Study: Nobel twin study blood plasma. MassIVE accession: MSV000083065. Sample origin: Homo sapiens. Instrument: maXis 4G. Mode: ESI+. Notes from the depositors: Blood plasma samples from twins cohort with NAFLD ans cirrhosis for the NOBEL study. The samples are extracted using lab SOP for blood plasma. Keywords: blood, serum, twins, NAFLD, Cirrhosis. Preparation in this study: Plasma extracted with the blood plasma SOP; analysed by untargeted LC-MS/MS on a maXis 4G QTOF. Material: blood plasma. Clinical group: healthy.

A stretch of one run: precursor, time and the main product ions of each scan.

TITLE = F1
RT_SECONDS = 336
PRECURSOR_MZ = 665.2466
Peak m/z	I
172.076	29
188.074	24
269.094	29
291.105	23
315.095	40
315.137	100
333.111	41
461.157	32
470.271	30
488.269	34
511.194	52
529.204	55
530.211	24
647.233	26
//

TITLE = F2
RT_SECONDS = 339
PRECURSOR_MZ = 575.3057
Peak m/z	I
111.116	50
159.030	24
184.074	30
259.271	33
282.282	100
311.287	19
360.290	21
381.268	45
382.299	32
383.297	28
399.280	21
400.308	96
401.313	30
454.290	42
//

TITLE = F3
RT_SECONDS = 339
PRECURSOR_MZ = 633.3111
Peak m/z	I
184.073	38
195.960	30
226.109	33
281.245	65
299.135	100
399.324	60
429.168	37
457.276	35
458.275	36
470.292	29
620.425	31
625.453	35
628.336	37
633.303	73
//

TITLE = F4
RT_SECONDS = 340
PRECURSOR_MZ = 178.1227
Peak m/z	I
84.962	5
99.988	4
109.066	6
109.099	5
112.991	5
118.981	5
119.086	7
136.074	6
136.110	11
148.075	13
149.083	10
151.129	5
155.051	7
178.121	100
//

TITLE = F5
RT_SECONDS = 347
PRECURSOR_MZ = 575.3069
Peak m/z	I
83.086	20
97.100	38
111.115	19
125.133	9
139.147	8
141.021	13
159.028	18
184.077	6
241.253	31
242.257	9
259.264	100
260.265	17
417.285	55
418.290	8
//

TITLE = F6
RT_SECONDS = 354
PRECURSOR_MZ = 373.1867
Peak m/z	I
91.055	4
133.102	14
167.086	3
329.192	6
355.263	7
371.242	100
//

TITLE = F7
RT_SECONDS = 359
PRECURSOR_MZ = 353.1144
Peak m/z	I
127.077	17
133.102	19
141.025	23
145.103	21
167.998	31
195.008	21
197.132	18
223.048	21
232.047	25
246.160	18
251.076	100
260.086	22
273.186	18
283.137	18
//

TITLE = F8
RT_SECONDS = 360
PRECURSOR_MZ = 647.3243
Peak m/z	I
199.021	14
201.000	5
295.262	16
296.258	5
300.016	5
313.206	5
328.144	6
470.376	6
471.292	41
471.451	7
472.289	5
473.268	5
551.772	5
647.323	100
//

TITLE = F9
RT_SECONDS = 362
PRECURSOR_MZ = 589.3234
Peak m/z	I
83.083	32
97.100	66
114.058	20
125.131	23
159.029	85
175.149	20
255.272	41
273.279	100
274.281	34
371.088	20
410.321	32
431.304	67
432.296	44
521.299	22
//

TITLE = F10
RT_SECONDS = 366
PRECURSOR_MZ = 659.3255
Peak m/z	I
133.103	7
159.029	8
199.022	32
213.088	9
233.092	8
299.133	7
307.259	57
308.258	9
338.147	10
349.265	8
483.292	60
484.295	17
657.340	8
659.327	100
//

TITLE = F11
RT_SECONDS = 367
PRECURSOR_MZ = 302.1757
Peak m/z	I
113.058	9
133.100	16
149.023	10
151.075	15
158.072	36
160.035	10
173.065	17
177.172	9
186.068	18
189.095	24
217.088	85
225.218	10
285.190	16
302.178	100
//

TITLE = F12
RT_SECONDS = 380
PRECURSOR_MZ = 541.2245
Peak m/z	I
104.107	23
117.069	41
159.118	35
184.076	68
218.071	25
283.156	29
301.136	24
368.318	43
421.186	27
480.081	26
481.214	39
498.493	46
539.113	95
541.230	100
//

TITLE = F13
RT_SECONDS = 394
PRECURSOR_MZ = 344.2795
Peak m/z	I
85.028	37
94.034	5
95.091	4
138.099	6
144.106	9
176.128	5
201.055	14
202.058	7
205.034	5
285.211	12
286.143	12
291.262	4
305.114	10
344.277	100
//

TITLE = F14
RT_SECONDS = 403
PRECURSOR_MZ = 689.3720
Peak m/z	I
139.153	13
154.936	16
199.019	14
205.168	12
337.309	41
338.342	13
339.328	12
422.814	12
446.198	13
513.342	54
514.326	22
541.817	14
673.236	12
689.374	100
//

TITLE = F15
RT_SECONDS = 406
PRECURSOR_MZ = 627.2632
Peak m/z	I
111.121	9
184.073	12
185.134	9
199.114	9
283.194	9
398.343	9
479.192	11
507.216	11
542.010	14
567.234	22
624.015	14
624.298	11
625.335	10
627.261	100
//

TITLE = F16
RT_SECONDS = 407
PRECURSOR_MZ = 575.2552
Peak m/z	I
238.095	7
250.103	55
251.104	9
264.080	8
276.117	27
277.124	10
292.152	21
362.158	8
422.221	7
440.223	100
441.223	37
466.199	58
467.205	25
575.260	68
//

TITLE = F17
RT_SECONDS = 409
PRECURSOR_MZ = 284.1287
Peak m/z	I
84.079	5
110.060	5
115.054	24
135.045	49
143.049	19
149.083	7
159.048	6
171.045	12
173.060	16
201.056	73
202.060	10
216.102	7
282.202	4
284.130	100
//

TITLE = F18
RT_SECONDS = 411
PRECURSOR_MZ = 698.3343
Peak m/z	I
119.086	4
135.045	16
201.054	34
202.059	4
284.129	100
285.133	22
286.141	6
//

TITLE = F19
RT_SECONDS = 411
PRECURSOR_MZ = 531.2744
Peak m/z	I
91.055	4
119.085	100
120.088	8
129.056	5
133.064	11
135.082	6
235.150	5
263.127	6
397.201	4
411.181	4
531.276	13
//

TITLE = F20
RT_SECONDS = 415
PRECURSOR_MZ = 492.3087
Peak m/z	I
86.098	9
104.107	30
124.999	30
146.982	7
156.073	10
175.153	7
183.864	9
184.074	100
212.132	7
285.235	9
431.217	18
472.345	7
490.295	23
492.314	66
//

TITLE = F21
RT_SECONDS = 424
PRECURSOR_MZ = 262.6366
Peak m/z	I
84.087	37
118.918	29
131.002	36
135.923	25
151.077	20
159.044	24
159.113	28
184.072	100
203.882	34
205.106	24
216.982	23
240.099	24
243.188	28
258.040	22
//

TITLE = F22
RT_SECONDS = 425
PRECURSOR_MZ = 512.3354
Peak m/z	I
81.069	4
85.023	4
104.107	31
110.072	4
125.001	18
125.100	4
128.907	4
184.073	100
185.077	21
250.049	3
280.158	3
313.179	4
476.311	6
512.332	72
//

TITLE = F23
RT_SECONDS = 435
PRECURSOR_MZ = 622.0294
Peak m/z	I
112.075	11
131.048	5
141.070	12
169.064	22
197.060	5
199.075	7
227.069	33
312.160	100
313.162	20
349.964	3
393.967	4
477.992	5
540.010	8
622.031	96
//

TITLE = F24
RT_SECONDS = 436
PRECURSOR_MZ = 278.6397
Peak m/z	I
79.052	26
93.067	23
104.107	100
118.913	24
133.061	25
136.931	19
153.049	18
162.946	27
184.075	100
192.961	27
240.102	62
264.269	19
265.133	21
270.135	19
//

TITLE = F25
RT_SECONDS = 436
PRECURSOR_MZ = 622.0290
Peak m/z	I
112.076	13
141.069	5
169.066	18
184.075	4
199.075	5
227.070	21
228.075	4
312.160	100
313.165	22
351.956	3
393.979	3
477.991	3
540.006	7
622.028	97
//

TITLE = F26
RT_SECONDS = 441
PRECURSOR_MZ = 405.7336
Peak m/z	I
104.106	40
136.932	31
184.076	22
198.966	15
236.985	12
267.140	14
276.147	100
317.140	16
329.193	12
335.153	12
353.162	35
363.151	17
403.251	12
405.737	26
//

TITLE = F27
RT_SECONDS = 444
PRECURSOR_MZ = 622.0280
Peak m/z	I
225.933	3
229.923	4
247.934	3
267.937	3
287.944	3
311.941	3
331.951	3
373.965	3
393.971	3
415.973	3
455.989	3
477.990	3
540.012	13
622.029	100
//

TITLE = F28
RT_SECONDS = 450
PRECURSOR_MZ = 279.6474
Peak m/z	I
86.097	24
112.990	13
118.921	10
124.999	27
162.948	10
166.063	12
180.958	12
181.026	16
184.075	59
185.071	7
210.973	10
222.121	7
240.101	100
241.106	8
//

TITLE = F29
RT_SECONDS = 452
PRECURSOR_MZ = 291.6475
Peak m/z	I
81.071	7
86.094	8
104.106	9
118.920	13
125.003	10
161.094	8
162.946	10
184.075	34
233.157	17
234.159	9
240.101	31
249.184	100
250.190	20
283.148	13
//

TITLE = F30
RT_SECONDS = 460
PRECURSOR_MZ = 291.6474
Peak m/z	I
86.097	27
104.107	66
112.992	42
118.921	15
125.001	21
136.933	15
162.949	40
167.047	18
180.957	33
184.074	100
198.968	18
216.979	15
240.101	28
283.143	20
//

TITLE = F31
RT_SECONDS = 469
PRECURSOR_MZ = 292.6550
Peak m/z	I
83.089	23
96.093	37
104.108	22
110.070	22
154.943	20
158.036	21
162.143	22
179.043	30
184.073	93
229.203	20
240.097	100
242.075	20
263.096	25
275.202	24
//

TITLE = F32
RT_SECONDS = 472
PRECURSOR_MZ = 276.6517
Peak m/z	I
86.098	41
109.100	65
112.991	58
140.930	46
157.992	43
167.044	70
180.953	60
184.073	49
184.952	42
192.959	74
198.969	38
210.966	61
256.001	64
268.152	100
//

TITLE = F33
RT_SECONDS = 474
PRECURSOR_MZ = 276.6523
Peak m/z	I
118.921	46
121.025	56
124.998	50
136.931	68
148.022	50
162.948	44
180.957	49
184.074	79
192.964	100
227.019	51
228.988	62
236.989	61
237.152	51
243.924	46
//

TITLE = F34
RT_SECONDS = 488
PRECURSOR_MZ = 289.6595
Peak m/z	I
86.095	34
95.083	15
104.107	49
124.999	16
162.947	18
184.073	100
214.938	13
216.948	13
231.931	20
237.994	12
240.102	46
252.953	20
256.005	43
272.992	12
//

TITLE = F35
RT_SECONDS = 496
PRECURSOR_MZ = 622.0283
Peak m/z	I
184.072	7
243.937	5
245.940	5
248.912	3
351.967	4
365.136	3
366.144	4
373.965	3
393.964	4
455.981	6
477.990	7
540.006	14
558.011	4
622.027	100
//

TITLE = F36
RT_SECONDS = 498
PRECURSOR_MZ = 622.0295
Peak m/z	I
140.069	5
184.076	6
212.914	4
245.940	4
246.918	6
267.941	4
269.936	7
331.956	5
371.256	4
393.972	5
475.997	4
477.993	8
540.004	12
622.029	100
//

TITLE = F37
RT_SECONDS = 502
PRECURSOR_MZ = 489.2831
Peak m/z	I
180.113	6
184.073	23
199.020	9
203.178	10
217.033	11
304.132	7
313.253	31
314.270	8
337.219	7
347.221	9
347.308	8
442.751	7
452.343	7
489.283	100
//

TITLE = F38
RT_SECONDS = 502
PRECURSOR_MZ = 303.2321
Peak m/z	I
83.085	18
93.069	28
121.017	18
151.074	14
159.116	15
171.015	14
175.146	20
184.075	19
203.092	23
240.094	13
267.210	17
285.226	24
301.212	19
303.233	100
//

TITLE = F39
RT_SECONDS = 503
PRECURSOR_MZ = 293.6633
Peak m/z	I
95.090	46
104.106	82
128.081	30
163.146	33
184.074	100
185.070	27
196.072	28
198.976	37
201.161	29
208.137	44
240.106	39
264.128	40
277.213	37
292.071	27
//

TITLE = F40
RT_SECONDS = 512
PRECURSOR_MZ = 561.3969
Peak m/z	I
104.109	4
115.079	2
181.058	2
184.072	4
275.002	2
292.222	2
413.697	2
499.218	2
499.273	7
533.806	2
558.360	3
558.438	2
559.358	3
561.397	100
//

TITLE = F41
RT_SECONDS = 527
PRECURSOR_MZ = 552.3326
Peak m/z	I
104.108	9
125.000	7
184.073	100
185.078	8
282.006	4
506.354	4
524.369	4
550.385	19
//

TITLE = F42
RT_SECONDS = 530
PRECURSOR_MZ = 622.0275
Peak m/z	I
155.071	3
184.072	18
191.106	11
225.932	3
227.926	5
245.936	6
251.126	3
269.938	3
331.953	5
371.168	5
393.968	4
540.006	7
558.016	3
622.028	100
//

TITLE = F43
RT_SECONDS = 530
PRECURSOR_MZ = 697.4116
Peak m/z	I
125.001	10
146.983	5
184.073	100
185.079	6
271.118	5
513.354	3
694.360	3
697.415	74
//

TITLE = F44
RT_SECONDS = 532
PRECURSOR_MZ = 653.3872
Peak m/z	I
83.086	4
139.038	6
184.071	16
214.079	4
224.839	4
236.022	4
337.185	4
351.213	4
391.323	4
621.637	4
641.422	4
650.448	5
651.433	5
653.385	100
//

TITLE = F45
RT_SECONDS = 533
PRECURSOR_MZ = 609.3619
Peak m/z	I
104.107	3
123.047	2
139.035	3
184.072	7
207.016	2
294.081	2
357.084	2
365.204	2
433.300	2
543.263	2
606.293	2
606.350	2
606.422	4
609.361	100
//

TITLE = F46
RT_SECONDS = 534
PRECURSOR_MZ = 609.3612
Peak m/z	I
86.096	6
104.106	7
113.057	5
123.044	4
124.998	5
140.067	4
184.072	20
241.139	6
257.145	4
452.256	4
479.273	4
606.423	7
607.403	7
609.362	100
//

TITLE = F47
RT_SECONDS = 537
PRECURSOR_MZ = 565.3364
Peak m/z	I
89.060	8
119.090	3
139.114	3
151.043	4
184.073	10
243.119	3
309.108	3
337.208	5
393.771	3
562.330	3
562.407	13
563.338	7
563.406	6
565.335	100
//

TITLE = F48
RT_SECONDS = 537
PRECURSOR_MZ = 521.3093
Peak m/z	I
86.096	4
104.107	32
124.999	11
184.074	100
185.080	5
341.305	3
521.310	21
//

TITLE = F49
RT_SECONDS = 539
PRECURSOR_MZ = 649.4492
Peak m/z	I
104.108	5
108.099	3
124.997	7
140.064	4
184.073	70
193.134	4
227.132	3
307.083	3
355.246	8
377.231	3
383.242	4
473.293	3
646.404	15
649.452	100
//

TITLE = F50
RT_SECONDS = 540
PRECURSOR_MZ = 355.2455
Peak m/z	I
85.103	2
86.097	2
149.061	2
184.074	3
193.091	2
237.106	2
261.225	2
294.215	2
307.135	2
309.958	2
332.341	2
335.264	2
339.232	2
355.245	100
//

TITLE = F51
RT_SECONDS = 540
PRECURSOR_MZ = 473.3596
Peak m/z	I
95.080	59
135.083	53
143.084	54
145.101	94
161.131	53
163.150	59
175.110	58
184.073	78
203.102	53
259.168	57
315.185	53
437.339	71
455.347	100
471.323	61
//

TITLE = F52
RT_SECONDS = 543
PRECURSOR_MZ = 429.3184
Peak m/z	I
85.027	20
95.086	1
130.079	1
144.100	3
165.092	2
199.111	1
263.160	1
293.168	1
312.302	1
321.150	1
369.306	3
370.307	1
384.171	1
429.320	100
//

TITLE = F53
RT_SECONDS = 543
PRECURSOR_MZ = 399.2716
Peak m/z	I
87.026	3
95.089	3
122.105	2
124.124	2
125.006	3
159.013	3
174.143	3
184.075	6
287.154	5
337.213	2
371.239	3
379.000	3
397.314	5
399.274	100
//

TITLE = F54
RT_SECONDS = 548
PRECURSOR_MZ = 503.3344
Peak m/z	I
104.106	5
184.077	7
212.206	5
240.998	4
249.188	6
319.231	5
325.201	5
341.241	7
446.289	5
459.349	9
471.359	5
501.312	10
501.397	4
503.337	100
//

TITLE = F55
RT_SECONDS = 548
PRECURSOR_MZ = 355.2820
Peak m/z	I
93.035	4
119.082	3
131.086	3
136.115	3
161.133	4
169.102	5
184.074	5
186.076	3
273.252	4
319.263	5
336.884	4
340.232	4
341.247	4
355.282	100
//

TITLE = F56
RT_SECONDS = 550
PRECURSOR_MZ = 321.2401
Peak m/z	I
132.071	9
160.111	6
176.935	5
184.108	7
194.039	7
211.108	7
223.129	9
263.280	7
268.881	8
273.137	10
279.232	8
291.678	8
319.216	15
321.238	100
//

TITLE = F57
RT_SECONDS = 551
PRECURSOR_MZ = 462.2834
Peak m/z	I
125.094	6
139.111	4
161.134	6
181.124	7
184.073	7
208.133	11
290.137	11
301.212	4
350.156	9
429.322	8
447.342	4
459.314	4
460.315	7
462.283	100
//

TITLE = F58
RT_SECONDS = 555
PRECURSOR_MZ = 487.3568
Peak m/z	I
81.069	4
85.100	4
149.058	4
175.137	3
184.075	6
189.164	4
203.142	3
257.186	3
291.235	4
449.365	3
453.333	3
473.366	3
485.323	23
487.358	100
//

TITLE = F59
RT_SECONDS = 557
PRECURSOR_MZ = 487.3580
Peak m/z	I
161.203	5
184.072	7
245.139	5
249.184	4
264.119	5
319.226	4
407.294	4
449.345	4
466.360	4
471.339	5
473.366	6
484.301	5
485.323	29
487.357	100
//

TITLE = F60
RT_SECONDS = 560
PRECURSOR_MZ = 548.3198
Peak m/z	I
104.104	5
184.075	14
188.142	5
234.149	8
252.161	8
316.161	6
376.168	6
428.282	8
487.289	5
488.294	11
545.288	8
545.348	6
546.364	19
548.322	100
//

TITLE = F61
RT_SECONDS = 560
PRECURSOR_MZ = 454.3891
Peak m/z	I
81.070	6
85.028	18
85.099	6
105.068	7
184.073	13
345.277	9
389.332	7
400.327	6
401.337	5
409.292	9
414.749	6
421.359	6
452.298	6
454.387	100
//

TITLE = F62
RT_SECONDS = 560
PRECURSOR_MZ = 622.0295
Peak m/z	I
125.000	4
184.074	43
185.078	4
241.949	4
245.937	4
246.921	4
269.936	5
292.919	3
309.953	4
477.990	8
540.007	12
619.440	31
620.444	10
622.031	100
//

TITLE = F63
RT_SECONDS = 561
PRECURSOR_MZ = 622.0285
Peak m/z	I
184.074	19
185.075	5
243.942	4
245.937	5
274.933	4
287.947	4
331.952	5
393.966	7
477.992	5
540.009	13
541.012	4
619.440	46
620.439	19
622.031	100
//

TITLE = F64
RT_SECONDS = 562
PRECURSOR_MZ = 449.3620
Peak m/z	I
83.087	18
119.086	24
133.099	18
161.129	21
273.254	19
279.234	16
287.244	19
389.352	22
403.364	23
411.330	22
413.346	40
431.348	66
447.353	22
449.363	100
//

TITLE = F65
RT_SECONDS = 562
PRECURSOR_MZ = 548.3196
Peak m/z	I
184.074	14
234.149	21
235.176	5
252.153	5
305.740	5
316.165	6
337.207	7
348.227	6
443.256	6
488.293	13
489.305	5
545.340	10
546.352	15
548.322	100
//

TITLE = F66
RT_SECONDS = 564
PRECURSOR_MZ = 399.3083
Peak m/z	I
84.014	2
121.103	3
143.088	2
161.094	2
184.071	5
212.076	2
337.200	5
355.222	2
363.336	2
365.249	3
379.269	2
388.254	3
397.236	25
399.309	100
//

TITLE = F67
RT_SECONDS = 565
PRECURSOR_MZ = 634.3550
Peak m/z	I
184.073	30
214.163	16
215.176	9
217.103	8
232.171	11
260.163	17
261.166	7
278.180	14
454.293	7
493.394	11
574.341	10
575.345	10
632.386	9
634.360	100
//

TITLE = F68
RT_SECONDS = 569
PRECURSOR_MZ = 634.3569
Peak m/z	I
162.130	6
168.095	6
184.073	35
225.079	8
257.232	10
260.168	10
278.174	9
279.109	7
402.192	7
574.333	14
575.332	8
631.455	24
632.437	6
634.356	100
//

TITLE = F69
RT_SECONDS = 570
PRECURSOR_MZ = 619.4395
Peak m/z	I
135.042	5
184.074	12
227.927	7
245.936	6
267.939	6
335.188	6
341.179	7
393.970	7
425.138	6
477.985	10
538.225	14
540.002	18
617.419	6
619.440	100
//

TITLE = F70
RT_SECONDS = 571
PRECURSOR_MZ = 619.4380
Peak m/z	I
125.991	7
184.072	17
225.933	9
245.935	15
287.947	8
317.177	9
329.950	6
333.948	6
335.190	11
455.991	6
475.988	8
538.214	9
540.002	11
619.439	100
//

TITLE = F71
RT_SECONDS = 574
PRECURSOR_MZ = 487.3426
Peak m/z	I
263.045	3
281.252	3
291.237	3
299.260	4
319.111	2
375.174	12
431.239	5
431.355	4
449.364	3
467.374	7
468.374	4
471.362	2
485.324	14
487.348	100
//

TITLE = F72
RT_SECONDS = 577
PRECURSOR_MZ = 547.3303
Peak m/z	I
184.073	9
263.046	46
264.051	7
319.110	45
320.116	8
375.172	98
376.176	27
431.235	47
432.238	11
487.296	100
488.304	37
489.307	7
509.285	10
547.336	3
//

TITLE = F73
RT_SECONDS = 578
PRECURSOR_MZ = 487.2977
Peak m/z	I
263.045	42
263.236	5
264.051	7
281.246	12
299.260	6
319.110	49
320.116	10
375.173	100
376.173	19
377.180	5
431.236	88
432.238	23
485.319	7
487.301	66
//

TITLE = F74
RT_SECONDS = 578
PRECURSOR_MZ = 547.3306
Peak m/z	I
184.074	17
263.046	50
264.051	7
319.110	50
320.114	6
375.172	100
376.175	25
377.180	3
431.235	41
432.241	10
487.298	96
488.303	27
489.306	6
509.284	6
//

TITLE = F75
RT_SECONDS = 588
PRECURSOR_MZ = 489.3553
Peak m/z	I
153.124	2
171.140	3
263.047	9
264.051	2
319.110	10
320.116	2
375.172	19
376.177	4
431.236	13
432.235	3
473.364	2
486.327	2
487.340	29
489.355	100
//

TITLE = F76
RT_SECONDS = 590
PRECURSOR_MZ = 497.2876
Peak m/z	I
179.145	2
184.074	13
185.078	4
322.360	2
371.270	2
380.270	2
441.369	2
458.386	2
459.384	2
477.338	2
494.365	2
495.296	11
495.390	2
497.287	100
//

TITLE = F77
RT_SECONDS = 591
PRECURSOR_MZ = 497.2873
Peak m/z	I
104.106	5
124.999	3
162.096	2
184.073	11
185.085	2
435.275	2
441.375	2
459.382	2
476.387	2
477.389	2
494.391	2
495.288	5
495.366	2
497.288	100
//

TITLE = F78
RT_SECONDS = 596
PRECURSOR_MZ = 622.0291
Peak m/z	I
184.074	66
229.923	4
243.940	4
245.938	5
274.928	4
287.949	4
289.940	4
455.991	4
475.990	4
477.990	6
540.007	7
558.009	4
619.413	7
622.030	100
//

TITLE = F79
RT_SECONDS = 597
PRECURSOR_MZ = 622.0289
Peak m/z	I
125.001	4
184.073	72
185.078	3
212.915	3
229.921	4
243.941	6
254.924	3
285.950	4
331.951	3
455.987	6
477.989	5
540.004	9
619.433	3
622.028	100
//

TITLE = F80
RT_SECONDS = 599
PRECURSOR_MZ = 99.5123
Peak m/z	I
78.998	33
88.004	34
88.023	5
89.002	12
96.010	8
97.010	100
97.999	9
//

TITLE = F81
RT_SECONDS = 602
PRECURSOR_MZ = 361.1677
Peak m/z	I
123.043	35
140.986	43
157.015	32
166.999	39
170.998	43
177.022	39
189.008	42
201.006	37
211.031	34
223.024	41
225.042	39
229.035	39
263.059	48
361.168	100
//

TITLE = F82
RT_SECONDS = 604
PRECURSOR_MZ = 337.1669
Peak m/z	I
140.983	17
169.018	11
170.996	17
172.990	23
174.989	25
185.013	15
189.002	12
193.050	11
203.024	16
224.128	11
225.039	18
239.062	11
335.154	13
337.168	100
//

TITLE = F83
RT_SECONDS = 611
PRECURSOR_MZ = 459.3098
Peak m/z	I
81.032	4
139.077	6
161.095	4
184.075	5
262.064	4
288.150	4
378.346	6
402.353	4
437.144	3
441.352	4
443.402	5
457.298	4
457.349	17
459.313	100
//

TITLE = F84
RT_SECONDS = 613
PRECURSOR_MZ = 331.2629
Peak m/z	I
95.086	12
105.071	18
121.101	9
135.116	13
137.130	11
145.098	12
159.114	17
161.129	12
171.119	11
181.123	12
191.148	11
237.188	16
285.220	13
331.268	100
//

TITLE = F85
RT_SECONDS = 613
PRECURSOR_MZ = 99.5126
Peak m/z	I
78.998	20
79.997	23
88.005	97
89.001	40
89.035	7
89.064	16
97.011	100
98.010	20
//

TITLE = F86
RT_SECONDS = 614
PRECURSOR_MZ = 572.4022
Peak m/z	I
81.034	19
117.090	100
157.107	42
157.127	18
175.135	28
186.127	80
215.151	38
233.175	33
331.208	25
389.255	38
447.291	51
505.336	54
563.374	23
570.391	17
//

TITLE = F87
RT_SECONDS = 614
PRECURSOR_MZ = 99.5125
Peak m/z	I
78.999	9
88.004	100
93.005	10
97.009	65
98.008	28
//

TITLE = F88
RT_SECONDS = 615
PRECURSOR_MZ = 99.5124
Peak m/z	I
79.000	15
79.996	6
84.947	3
87.003	13
88.005	47
96.979	8
97.010	100
98.006	28
//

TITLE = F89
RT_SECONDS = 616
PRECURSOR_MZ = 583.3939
Peak m/z	I
126.095	4
215.144	7
231.043	4
244.154	5
279.094	4
284.109	8
338.184	5
399.346	6
502.342	4
519.444	4
580.413	6
581.381	7
581.520	6
583.392	100
//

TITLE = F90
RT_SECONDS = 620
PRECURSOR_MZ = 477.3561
Peak m/z	I
94.075	5
119.085	9
131.086	5
135.118	7
251.049	15
277.223	6
307.112	9
415.355	8
417.373	6
419.235	8
458.376	6
461.358	7
475.339	10
477.354	100
//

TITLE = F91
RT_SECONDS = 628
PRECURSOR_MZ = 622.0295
Peak m/z	I
125.000	6
184.074	39
227.927	5
228.911	3
245.940	3
287.949	3
393.962	4
415.964	2
477.992	3
540.004	6
558.016	3
618.429	3
619.442	2
622.029	100
//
